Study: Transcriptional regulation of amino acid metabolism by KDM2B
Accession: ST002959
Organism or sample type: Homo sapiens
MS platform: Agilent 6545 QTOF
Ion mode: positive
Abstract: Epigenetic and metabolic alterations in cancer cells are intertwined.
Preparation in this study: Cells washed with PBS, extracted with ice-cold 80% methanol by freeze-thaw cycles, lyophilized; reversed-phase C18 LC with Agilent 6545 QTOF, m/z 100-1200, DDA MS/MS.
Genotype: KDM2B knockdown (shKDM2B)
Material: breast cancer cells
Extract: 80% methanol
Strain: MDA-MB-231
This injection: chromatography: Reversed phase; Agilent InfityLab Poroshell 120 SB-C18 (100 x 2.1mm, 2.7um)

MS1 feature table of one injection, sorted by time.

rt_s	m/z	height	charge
930	156.952	4.8e5	-
930	299.232	3.9e5	-
930	130.050	3.7e5	-
930	447.420	3.6e5	-
930	471.107	2.2e5	-
930	163.133	3.2e5	-
930	314.268	2.6e5	-
930	127.073	2.1e5	-
932	269.210	4.7e5	-
932	286.237	8.8e5	1
932	312.325	5.5e5	-
932	353.314	2.5e5	-
932	272.294	1.7e5	-
933	297.289	1.3e6	-
933	324.216	1.2e6	-
933	219.047	7.4e5	-
933	267.267	3.0e5	-
934	205.085	1.3e6	-
934	323.232	1.3e6	-
934	311.305	5.9e5	-
934	185.164	2.3e5	-
934	290.231	1.2e6	-
934	177.980	7.3e5	-
934	111.080	2.5e5	-
935	244.227	1.0e6	1
935	288.252	9.3e5	1
935	386.232	2.2e5	-
935	188.978	1.9e5	-
935	127.111	1.8e5	-
936	200.945	3.5e5	-
936	295.927	2.7e5	-
936	177.007	1.9e5	-
936	524.440	1.8e5	-
937	274.273	3.8e5	-
937	380.241	2.9e5	-
937	182.023	2.8e5	-
937	169.085	2.8e5	-
937	366.263	2.6e5	-
937	143.959	2.3e5	-
937	197.189	2.3e5	-
937	260.221	2.1e5	-
937	391.153	2.1e5	-
937	405.130	1.8e5	-
937	306.193	1.2e6	-
937	163.111	1.0e6	-
937	264.195	6.7e5	-
937	395.404	3.6e5	-
937	251.138	3.4e5	-
937	270.242	2.5e5	-
937	417.348	2.2e5	-
937	397.097	1.8e5	-
937	284.258	1.7e5	-
938	269.247	1.0e6	-
938	315.156	4.2e5	-
938	393.099	1.8e5	-
939	286.273	4.7e5	-
939	507.143	2.8e5	1
939	117.091	2.6e5	-
939	183.138	2.0e5	-
939	223.169	1.7e5	-
940	298.293	3.0e5	-
941	335.232	4.8e5	1
941	319.914	4.1e5	-
941	303.206	3.4e5	-
941	294.941	3.3e5	-
941	373.376	2.1e5	-
941	404.301	1.9e5	-
941	454.394	1.6e5	-
941	274.236	4.5e5	-
941	262.915	3.2e5	-
941	207.174	3.0e5	-
942	288.216	1.1e6	-
942	112.112	2.3e5	-
942	469.128	1.8e5	-
942	221.189	1.8e5	-
943	330.262	4.1e5	-
943	311.916	1.7e5	-
943	325.320	8.3e5	1
943	461.077	2.0e5	-
944	261.184	5.4e5	-
944	111.080	2.5e5	-
944	346.258	2.3e5	-
944	436.326	1.8e5	-
946	174.988	5.6e5	-
946	278.888	1.2e6	-
946	284.294	5.0e5	-
946	275.106	2.2e5	-
946	209.189	1.9e5	-
946	478.337	1.8e5	-
946	355.283	1.6e5	-
947	237.184	1.9e5	-
947	162.006	1.6e5	-
948	364.294	1.0e6	1
948	699.585	9.7e5	1
948	308.232	4.7e5	-
948	378.274	4.6e5	-
948	289.191	3.6e5	-
948	394.134	3.0e5	-
948	322.248	2.9e5	-
948	169.122	2.8e5	-
